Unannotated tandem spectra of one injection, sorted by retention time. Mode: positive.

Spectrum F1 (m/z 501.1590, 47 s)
170.010/119
187.980/90
188.128/204
206.144/140
207.135/85
212.038/151
214.034/97
228.119/268
230.051/128
240.038/82
242.047/170
260.060/312
261.063/141
294.033/136
295.040/84
296.034/575
296.080/107
297.051/91
298.043/88
335.121/324
337.062/141
387.061/140
458.214/118
464.202/128
465.186/1000
466.189/133
467.185/155
501.161/142

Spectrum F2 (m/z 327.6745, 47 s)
114.027/112
184.210/35
188.129/258
189.129/139
198.072/123
206.140/283
224.091/168
225.114/1000
232.081/89
241.077/123
244.084/245
245.069/35
245.098/69
246.137/224
285.115/104
286.185/96
292.170/162
310.128/162
312.190/154
327.678/430

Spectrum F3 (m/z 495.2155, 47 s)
145.079/135
169.901/194
214.076/317
228.124/155
228.931/53
244.085/1000
246.100/164
260.088/252
262.100/147
272.093/293
285.110/197
288.081/67
290.090/557
291.102/240
344.131/97
374.147/311
374.197/270
449.216/921
450.223/493
451.219/117
492.241/161
495.217/279

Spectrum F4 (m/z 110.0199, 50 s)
81.943/162
89.508/211
98.513/1000
110.022/749

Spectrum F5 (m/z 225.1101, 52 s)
139.007/35
142.016/162
159.078/42
159.967/209
160.086/209
163.097/162
186.084/199
188.125/274
189.139/165
203.950/155
206.153/105
207.144/80
209.102/556
209.137/140
213.072/170
214.075/120
216.105/197
225.112/1000

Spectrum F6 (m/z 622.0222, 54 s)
186.962/360
191.937/183
227.924/229
228.127/256
229.903/277
229.914/263
230.050/301
244.916/291
247.903/256
248.977/246
249.985/298
261.953/294
267.937/436
269.939/350
289.942/291
291.935/194
294.109/222
309.949/301
331.957/232
332.957/301
352.033/232
372.942/274
418.132/263
463.194/346
475.993/229
540.004/1000
541.006/280
541.926/239

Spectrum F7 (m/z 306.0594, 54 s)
174.991/246
178.961/53
179.069/145
186.999/237
190.021/243
200.034/300
201.040/220
202.208/59
206.136/178
212.036/409
225.114/341
230.056/1000
230.979/225
239.121/258
243.133/225
247.049/258
258.032/172
259.065/166
259.264/33
260.050/587
261.059/178
261.092/50
275.935/237
278.073/576
279.069/196
283.068/157
300.083/101
306.059/175

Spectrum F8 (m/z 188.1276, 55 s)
95.045/138
112.073/74
121.962/99
122.030/17
138.996/83
145.961/150
163.941/95
168.821/24
171.118/106
188.125/1000

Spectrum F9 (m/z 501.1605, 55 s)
165.971/66
188.123/115
202.014/70
202.052/115
214.065/59
215.097/63
228.123/208
230.045/63
230.131/65
242.046/53
253.054/76
258.054/66
260.058/190
278.024/52
280.060/80
294.037/85
296.035/292
296.076/78
297.044/210
297.237/54
298.033/156
333.150/102
335.123/132
390.124/79
399.023/66
464.838/86
465.189/1000
466.201/100

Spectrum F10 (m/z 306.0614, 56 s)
130.965/157
172.008/190
181.124/195
188.130/179
191.175/173
202.990/298
211.028/182
212.036/255
217.031/241
230.045/371
230.980/206
242.052/133
254.747/51
260.060/1000
260.254/152
261.060/233
277.062/198
278.071/482
285.118/141
300.081/157
301.106/201
301.161/125
302.102/141

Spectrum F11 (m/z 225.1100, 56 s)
109.103/176
139.002/159
141.959/458
160.020/114
163.099/112
167.029/116
174.083/169
182.964/116
182.987/183
188.131/378
189.127/100
196.096/187
207.119/124
209.103/176
213.079/86
225.112/1000

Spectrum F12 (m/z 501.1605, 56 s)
188.132/329
212.036/362
228.122/526
228.148/262
230.043/292
232.042/145
233.060/137
242.048/556
258.057/114
260.056/524
295.035/149
296.031/401
296.067/159
297.025/229
297.044/227
298.032/352
302.087/121
333.125/139
335.128/159
335.191/172
338.069/143
433.257/119
463.194/229
464.438/121
465.192/1000
465.269/139
466.185/497
467.189/341

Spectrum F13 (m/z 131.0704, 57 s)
86.099/249
113.056/178
113.967/307
131.072/1000

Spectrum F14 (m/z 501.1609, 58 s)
188.127/251
192.978/48
228.120/200
231.049/47
241.032/50
242.045/66
258.077/58
260.058/317
278.023/182
278.069/104
283.072/94
294.034/61
295.037/67
296.035/531
296.106/80
297.044/121
297.244/99
298.026/160
298.057/57
299.117/78
333.141/80
335.124/226
337.064/129
378.162/52
463.190/54
465.186/1000
466.192/200
467.206/92

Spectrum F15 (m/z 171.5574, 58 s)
95.053/1000
110.147/214
113.963/607
131.978/988
133.979/762
153.057/381
154.064/369
157.990/857

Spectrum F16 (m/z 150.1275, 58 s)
91.057/254
110.007/128
119.088/369
120.089/157
131.941/150
150.131/1000

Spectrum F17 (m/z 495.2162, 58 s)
244.084/340
248.075/101
251.140/162
262.095/159
262.161/170
263.098/161
285.120/119
288.072/75
290.091/697
291.096/144
291.172/79
294.818/88
308.099/109
308.132/90
319.151/161
331.110/80
374.139/167
399.053/47
399.148/43
445.126/98
449.174/66
449.218/1000
449.311/87
449.430/56
450.230/334
451.219/218
455.176/96
456.134/79

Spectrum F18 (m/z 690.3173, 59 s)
244.085/376
262.097/60
263.102/67
280.079/67
313.107/65
319.167/69
340.064/53
374.148/191
375.157/61
415.183/39
449.214/329
450.223/56
451.221/81
485.105/70
485.194/1000
485.255/45
486.188/141
486.266/26
486.346/22
487.194/444
487.919/73
488.181/73
488.236/52
593.091/22
596.129/100

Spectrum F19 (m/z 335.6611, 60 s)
130.084/46
155.991/157
167.975/109
188.124/122
188.154/213
202.052/185
203.994/154
206.140/1000
206.925/33
208.111/33
233.792/57
240.029/119
242.049/332
253.066/154
260.059/387
278.068/296
285.118/96
296.139/183
301.084/87
333.091/91

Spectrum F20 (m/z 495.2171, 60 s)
138.066/166
142.020/138
169.014/143
178.029/84
188.024/107
207.140/159
214.079/88
244.083/495
262.101/168
263.099/73
272.085/138
273.081/138
277.849/34
285.110/80
288.054/80
288.080/59
290.065/103
290.093/918
319.160/61
327.105/34
374.145/432
419.019/67
449.215/1000
450.218/174
450.273/157
451.242/115
492.945/96
495.216/415

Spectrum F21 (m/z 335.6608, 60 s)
145.172/53
188.136/252
203.220/56
205.065/296
206.139/1000
212.038/135
230.049/240
234.043/264
242.049/202
253.067/141
260.054/575
262.085/264
276.046/179
278.062/243
279.828/53
290.103/229
317.299/188
319.282/311

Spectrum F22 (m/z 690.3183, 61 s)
228.117/80
244.056/101
244.085/735
245.085/228
247.926/84
262.089/151
280.063/109
281.067/87
298.073/190
301.137/97
326.138/102
344.139/97
344.169/99
356.130/175
374.148/710
375.132/69
380.849/46
390.077/81
412.088/64
415.173/169
449.217/532
450.220/167
451.173/62
485.195/1000
486.193/335
487.195/183
488.189/125
650.683/85

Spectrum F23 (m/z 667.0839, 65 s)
228.118/85
229.915/27
311.957/28
352.946/39
360.953/58
373.964/36
393.964/48
396.953/34
436.876/60
477.998/25
540.007/121
558.009/128
615.887/80
617.085/27
621.321/35
622.027/1000
623.036/191
626.316/29

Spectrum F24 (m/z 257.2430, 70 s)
103.077/128
154.185/202
193.121/1000
198.953/660
203.184/479
213.935/468
235.995/681

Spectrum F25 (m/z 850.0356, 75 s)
134.991/41
227.070/197
231.962/199
402.797/41
443.977/115
484.932/100
511.041/170
515.113/113
521.954/131
529.904/177
533.883/124
544.032/122
576.784/111
583.989/134
619.636/113
625.982/93
655.957/91
656.960/88
717.006/38
761.073/183
774.890/57
807.996/1000
808.989/253

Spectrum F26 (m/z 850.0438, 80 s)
236.963/223
342.931/145
348.846/48
373.950/140
393.187/48
471.969/194
495.977/118
523.791/51
563.966/73
599.127/48
613.910/116
629.735/30
675.998/140
676.653/99
790.913/180
797.755/46
808.005/1000
808.104/175
809.009/215
850.045/484

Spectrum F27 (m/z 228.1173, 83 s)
86.098/1000
113.964/722
204.822/148

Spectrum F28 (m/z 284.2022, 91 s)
121.921/87
133.087/324
202.002/63
215.201/333
239.147/1000
239.173/179
262.873/53
280.212/130

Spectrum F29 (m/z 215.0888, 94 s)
113.960/291
130.045/154
136.922/403
154.971/299
168.019/320
174.960/241
177.947/199
195.962/46
215.090/1000

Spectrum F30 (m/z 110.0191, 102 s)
78.000/138
78.634/34
88.311/34
89.507/205
90.526/104
97.516/154
97.528/96
98.514/1000
102.034/119
110.018/21

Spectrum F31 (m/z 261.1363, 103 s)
132.101/754
197.084/483
198.117/1000
209.039/156
227.119/385
245.090/926

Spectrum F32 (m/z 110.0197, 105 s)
87.005/642
99.948/634
100.040/299
110.018/1000

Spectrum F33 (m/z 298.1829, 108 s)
86.113/204
89.063/159
133.083/204
153.089/138
165.112/204
167.144/151
219.127/124
235.120/175
243.151/143
253.129/1000
254.138/198
257.242/246
258.260/301
259.078/214
261.124/151
265.025/200
284.285/69
290.879/31

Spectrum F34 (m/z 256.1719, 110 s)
89.061/117
103.076/112
192.179/141
195.122/81
203.179/94
209.138/135
239.151/1000
239.739/25

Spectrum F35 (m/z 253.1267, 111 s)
89.052/207
103.043/329
107.053/144
131.071/180
133.085/225
147.062/198
163.076/111
167.005/189
172.114/380
191.091/237
194.075/159
207.119/730
210.057/251
214.250/174
217.108/216
219.027/225
235.099/147
253.126/1000

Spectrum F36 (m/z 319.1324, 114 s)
110.078/161
222.008/103
257.243/142
261.134/171
275.053/113
303.141/391
316.930/113
317.219/153
319.137/1000

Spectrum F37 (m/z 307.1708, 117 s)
109.066/182
121.065/282
127.075/206
143.109/136
158.970/138
163.072/136
167.075/238
175.004/38
179.117/194
210.860/90
215.913/44
235.135/710
235.168/262
247.253/208
253.147/234
255.158/110
262.146/136
272.994/40
296.888/36
305.156/1000
307.167/172

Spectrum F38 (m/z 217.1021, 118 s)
133.927/119
136.916/180
144.083/155
154.064/204
174.951/164
199.001/146
199.099/74
199.122/166
217.102/1000

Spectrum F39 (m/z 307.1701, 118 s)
82.026/137
101.061/100
123.080/177
135.086/134
157.048/113
163.087/105
181.093/74
181.122/65
224.090/127
235.137/202
253.146/176
266.042/94
272.155/96
289.164/52
305.157/1000
305.217/22
307.172/65

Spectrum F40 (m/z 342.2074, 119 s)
89.059/105
103.042/107
129.099/121
140.069/98
147.064/105
188.125/156
206.139/120
250.165/134
251.122/120
261.130/89
263.148/205
266.045/98
271.031/79
279.143/388
279.179/79
285.175/90
295.331/85
296.777/66
297.154/480
297.198/151
298.160/213
303.005/169
306.092/128
323.068/111
324.162/241
324.263/100
327.195/79
342.212/1000

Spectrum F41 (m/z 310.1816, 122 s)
116.074/161
125.008/72
132.099/277
160.093/172
161.056/154
199.103/156
204.123/141
225.027/51
248.149/200
253.065/177
282.192/302
310.185/1000

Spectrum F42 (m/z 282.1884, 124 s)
89.060/228
95.089/180
130.085/149
133.094/199
177.114/624
202.117/166
219.125/309
220.120/149
221.118/130
237.134/1000
239.115/161
264.154/139
280.185/166

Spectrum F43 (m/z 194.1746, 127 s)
140.889/419
184.033/1000

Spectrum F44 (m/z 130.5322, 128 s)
111.968/1000
113.058/889
113.963/889

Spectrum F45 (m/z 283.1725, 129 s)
89.063/123
98.104/108
133.088/1000
134.090/167
160.962/92
162.976/176
175.113/197
177.111/809
178.114/384
195.121/292
219.120/96
221.134/211
228.085/237
237.119/85
237.143/145
238.136/195
239.151/235
242.859/92
245.235/132
267.261/127

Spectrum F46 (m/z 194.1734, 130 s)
134.883/1000
138.064/701
177.161/391

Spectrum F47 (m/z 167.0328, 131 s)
79.055/70
84.960/316
107.064/164
123.046/204
124.047/206
126.003/192
131.106/169
140.963/244
149.025/162
149.111/132
167.030/1000

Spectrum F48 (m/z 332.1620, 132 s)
120.082/901
149.065/470
170.919/720
177.067/379
201.119/462
252.069/417
265.123/136
287.081/242
312.857/136
330.196/1000
330.218/811

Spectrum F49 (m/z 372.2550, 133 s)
103.041/69
133.087/171
134.085/90
143.117/75
160.106/90
169.089/78
177.117/94
201.111/57
278.073/92
292.175/73
309.194/57
326.213/38
327.201/656
328.205/140
330.022/19
335.115/40
336.202/71
337.206/48
353.276/35
354.212/413
355.156/168
355.227/50
355.693/20
356.167/53
370.211/83
372.258/1000

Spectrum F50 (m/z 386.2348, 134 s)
99.092/122
103.043/96
103.070/64
130.088/108
133.088/68
134.088/67
166.090/82
172.024/58
197.132/71
216.140/108
221.144/102
228.120/67
289.095/71
295.195/92
305.152/133
308.042/75
323.165/209
325.177/77
331.190/35
332.236/61
336.727/44
341.182/780
342.182/163
343.050/28
354.214/43
368.236/102
370.151/61
386.239/1000

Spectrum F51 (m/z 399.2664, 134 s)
116.083/35
160.092/79
178.078/44
190.107/55
204.121/211
217.877/37
220.210/30
221.138/21
228.953/54
248.144/323
264.180/34
292.164/51
298.143/52
301.116/35
308.213/44
309.151/38
309.204/53
336.203/118
337.206/28
352.210/58
354.216/1000
354.277/45
355.157/46
355.212/54
356.220/51
362.181/35
362.947/35

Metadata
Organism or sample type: Homo sapiens
Mass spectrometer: maXis
Preparation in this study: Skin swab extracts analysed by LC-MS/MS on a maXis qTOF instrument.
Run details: material: skin swab extract
Study: skin swabs
